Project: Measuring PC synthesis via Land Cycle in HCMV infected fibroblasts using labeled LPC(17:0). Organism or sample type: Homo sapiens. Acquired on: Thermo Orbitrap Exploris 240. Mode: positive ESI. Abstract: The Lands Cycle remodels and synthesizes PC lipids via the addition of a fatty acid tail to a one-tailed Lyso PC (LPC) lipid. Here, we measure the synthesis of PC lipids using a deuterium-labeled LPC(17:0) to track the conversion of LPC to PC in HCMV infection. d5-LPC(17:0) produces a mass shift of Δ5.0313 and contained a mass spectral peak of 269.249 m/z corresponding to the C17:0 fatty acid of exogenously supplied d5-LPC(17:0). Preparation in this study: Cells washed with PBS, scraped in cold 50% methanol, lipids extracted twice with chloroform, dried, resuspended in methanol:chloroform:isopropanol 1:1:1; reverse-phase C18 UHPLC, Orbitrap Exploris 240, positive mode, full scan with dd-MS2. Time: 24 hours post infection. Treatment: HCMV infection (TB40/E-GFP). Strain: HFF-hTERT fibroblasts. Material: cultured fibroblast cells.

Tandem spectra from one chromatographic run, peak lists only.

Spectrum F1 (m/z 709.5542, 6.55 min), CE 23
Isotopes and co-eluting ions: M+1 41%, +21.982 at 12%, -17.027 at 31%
low [0-8%]: [202.078]
mid [8-33%]: [709.552]
high [33-100%]: [184.073]

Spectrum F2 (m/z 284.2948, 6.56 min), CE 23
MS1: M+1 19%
low [0-8%]: [202.078]
high [33-100%]: [284.295]

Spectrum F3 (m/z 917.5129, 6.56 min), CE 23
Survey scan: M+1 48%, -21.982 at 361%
low [0-8%]: [202.078 305.001 613.522]
mid [8-33%]: [286.990]
high [33-100%]: [917.513]

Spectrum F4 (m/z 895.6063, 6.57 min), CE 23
low [0-8%]: [327.290 636.504 653.510]
mid [8-33%]: [613.519]
high [33-100%]: [283.019 635.501]

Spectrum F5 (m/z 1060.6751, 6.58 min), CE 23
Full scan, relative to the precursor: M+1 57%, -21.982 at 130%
low [0-8%]: [202.078]
high [33-100%]: [1060.676]

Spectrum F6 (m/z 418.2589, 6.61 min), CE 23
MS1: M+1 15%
mid [8-33%]: [203.081 275.119 316.239]
high [33-100%]: [202.078]

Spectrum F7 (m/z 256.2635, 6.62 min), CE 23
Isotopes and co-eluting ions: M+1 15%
low [0-8%]: [202.078]
high [33-100%]: [256.263]

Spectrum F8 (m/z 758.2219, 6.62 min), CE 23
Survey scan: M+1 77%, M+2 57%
low [0-8%]: [83.008 148.097 164.009 369.121 451.687 508.514 645.051 698.472 715.430 719.720 738.075 758.224]
mid [8-33%]: [149.045 167.056 202.077 207.999 221.085 225.043 239.095 295.104 339.289 341.019 617.456]
high [33-100%]: [184.073 281.051 299.062 355.070 359.028 415.037 429.088 503.107]

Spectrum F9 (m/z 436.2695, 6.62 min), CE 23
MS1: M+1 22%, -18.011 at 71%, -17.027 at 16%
mid [8-33%]: [124.081 218.923 371.669]
high [33-100%]: [202.078]

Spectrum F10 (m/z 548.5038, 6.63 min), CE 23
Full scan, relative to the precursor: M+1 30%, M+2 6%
mid [8-33%]: [370.042 388.345 425.887 492.769]
high [33-100%]: [202.078]

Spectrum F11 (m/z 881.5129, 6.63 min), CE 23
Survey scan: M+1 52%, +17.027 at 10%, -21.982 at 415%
low [0-8%]: [202.078 287.011 525.188 577.518]
mid [8-33%]: [286.990]
high [33-100%]: [881.513]

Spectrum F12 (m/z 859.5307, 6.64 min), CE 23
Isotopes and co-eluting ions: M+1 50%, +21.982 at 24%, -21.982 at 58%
mid [8-33%]: [104.107 137.076 202.939 229.917 264.270 284.023 327.290 501.115 502.497 561.969 601.516 726.503]
high [33-100%]: [184.073 202.078 283.020 285.024 520.509 602.521]

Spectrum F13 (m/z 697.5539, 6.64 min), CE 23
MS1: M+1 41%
low [0-8%]: [202.078]
mid [8-33%]: [697.554]
high [33-100%]: [184.073]

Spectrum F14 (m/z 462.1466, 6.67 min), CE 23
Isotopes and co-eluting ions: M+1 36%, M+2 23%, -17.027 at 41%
mid [8-33%]: [145.157 150.908 418.447]
high [33-100%]: [202.078]

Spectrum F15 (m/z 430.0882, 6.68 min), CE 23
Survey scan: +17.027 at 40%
low [0-8%]: [149.045 150.044 167.055 168.054 225.043 341.018 361.026]
mid [8-33%]: [73.047 91.057 342.018 359.029]
high [33-100%]: [360.029 430.089]

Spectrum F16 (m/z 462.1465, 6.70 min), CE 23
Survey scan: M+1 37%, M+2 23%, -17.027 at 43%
mid [8-33%]: [107.071 221.167 258.942]
high [33-100%]: [202.078]

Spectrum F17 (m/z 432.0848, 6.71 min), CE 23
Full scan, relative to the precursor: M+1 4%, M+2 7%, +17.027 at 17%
low [0-8%]: [75.044 92.057 93.054 149.045 151.041 167.056 168.054 169.052 342.018 343.015 359.029 363.024]
mid [8-33%]: [73.047 91.057 344.016 360.029]
high [33-100%]: [361.026 362.026 432.087]

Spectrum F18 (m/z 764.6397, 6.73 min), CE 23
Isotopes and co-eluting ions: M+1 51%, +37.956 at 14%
low [0-8%]: [184.074 202.078 482.384 500.395 579.526 581.454 623.498 705.447]
high [33-100%]: [764.640]

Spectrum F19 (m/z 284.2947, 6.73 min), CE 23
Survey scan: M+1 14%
low [0-8%]: [202.078]
high [33-100%]: [284.295]

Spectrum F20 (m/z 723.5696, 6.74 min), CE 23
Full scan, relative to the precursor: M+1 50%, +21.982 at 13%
mid [8-33%]: [723.569]
high [33-100%]: [184.073]

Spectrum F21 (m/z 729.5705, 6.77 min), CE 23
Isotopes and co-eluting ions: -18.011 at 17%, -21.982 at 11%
low [0-8%]: [210.069 670.498 712.565 729.579]
high [33-100%]: [184.073 711.561]

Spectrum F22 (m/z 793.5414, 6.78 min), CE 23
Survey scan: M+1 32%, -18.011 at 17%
low [0-8%]: [86.096 185.077 542.491 726.561]
high [33-100%]: [184.073 666.483 725.556]

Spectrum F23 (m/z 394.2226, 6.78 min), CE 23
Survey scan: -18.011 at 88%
high [33-100%]: [226.139 331.749 331.774 337.951]

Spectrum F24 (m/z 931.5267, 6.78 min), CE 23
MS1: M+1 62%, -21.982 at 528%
low [0-8%]: [305.001 627.535 647.255 725.559]
mid [8-33%]: [286.990]
high [33-100%]: [931.528]

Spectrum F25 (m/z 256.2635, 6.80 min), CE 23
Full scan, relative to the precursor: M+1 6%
low [0-8%]: [256.186]
high [33-100%]: [256.263]

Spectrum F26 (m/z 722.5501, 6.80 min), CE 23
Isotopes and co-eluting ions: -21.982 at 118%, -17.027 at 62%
low [0-8%]: [86.096 185.077 462.797 502.497 520.510 693.012 693.513]
mid [8-33%]: [184.073]
high [33-100%]: [722.553]

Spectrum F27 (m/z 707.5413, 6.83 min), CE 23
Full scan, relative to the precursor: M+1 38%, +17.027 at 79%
low [0-8%]: [186.078]
mid [8-33%]: [185.077 707.540]
high [33-100%]: [184.073]

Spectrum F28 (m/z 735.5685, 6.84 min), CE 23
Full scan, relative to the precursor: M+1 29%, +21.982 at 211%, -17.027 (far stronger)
mid [8-33%]: [735.570]
high [33-100%]: [184.073]

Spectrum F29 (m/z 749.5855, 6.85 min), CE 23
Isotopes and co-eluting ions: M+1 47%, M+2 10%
low [0-8%]: [564.506]
mid [8-33%]: [749.585]
high [33-100%]: [184.073]

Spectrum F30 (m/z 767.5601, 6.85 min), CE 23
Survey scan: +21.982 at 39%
low [0-8%]: [146.982 583.553 584.472 644.438]
mid [8-33%]: [184.073 708.464]
high [33-100%]: [582.550]

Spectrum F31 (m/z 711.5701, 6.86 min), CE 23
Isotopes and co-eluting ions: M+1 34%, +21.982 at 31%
high [33-100%]: [184.073 711.565]

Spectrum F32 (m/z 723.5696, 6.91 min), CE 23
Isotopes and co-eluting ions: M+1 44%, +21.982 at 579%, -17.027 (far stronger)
mid [8-33%]: [723.568]
high [33-100%]: [184.073]

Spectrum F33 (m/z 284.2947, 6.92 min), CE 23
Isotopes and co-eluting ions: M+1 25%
high [33-100%]: [284.295]

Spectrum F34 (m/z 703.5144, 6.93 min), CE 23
high [33-100%]: [184.073]

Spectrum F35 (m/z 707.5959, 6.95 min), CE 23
mid [8-33%]: [185.077]
high [33-100%]: [184.073]

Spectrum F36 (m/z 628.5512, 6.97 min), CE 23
mid [8-33%]: [69.070 79.054 91.054 105.070 107.086 111.117 119.085 125.095 131.086 137.133 145.102 149.132 151.148 163.148 165.164 173.133 177.164 191.179 249.258 253.253 289.252 345.279]
high [33-100%]: [67.054 71.086 81.070 83.086 85.101 93.070 95.086 97.101 109.101 121.101 123.117 135.117 267.268 341.305]

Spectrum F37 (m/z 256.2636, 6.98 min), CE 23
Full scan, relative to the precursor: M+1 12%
high [33-100%]: [256.263]

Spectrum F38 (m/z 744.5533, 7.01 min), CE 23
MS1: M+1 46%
mid [8-33%]: [744.553]
high [33-100%]: [184.073]

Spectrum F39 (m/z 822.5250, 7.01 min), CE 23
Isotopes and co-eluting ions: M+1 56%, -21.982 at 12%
low [0-8%]: [86.096 146.982 207.998 571.468 735.491 755.539 822.514]
mid [8-33%]: [184.073 695.462]
high [33-100%]: [637.518 754.535]

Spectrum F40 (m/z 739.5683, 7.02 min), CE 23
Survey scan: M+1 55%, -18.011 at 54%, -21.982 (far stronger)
low [0-8%]: [86.096 185.077 186.077 598.491 681.502]
mid [8-33%]: [184.073 556.506]
high [33-100%]: [680.498 739.573]
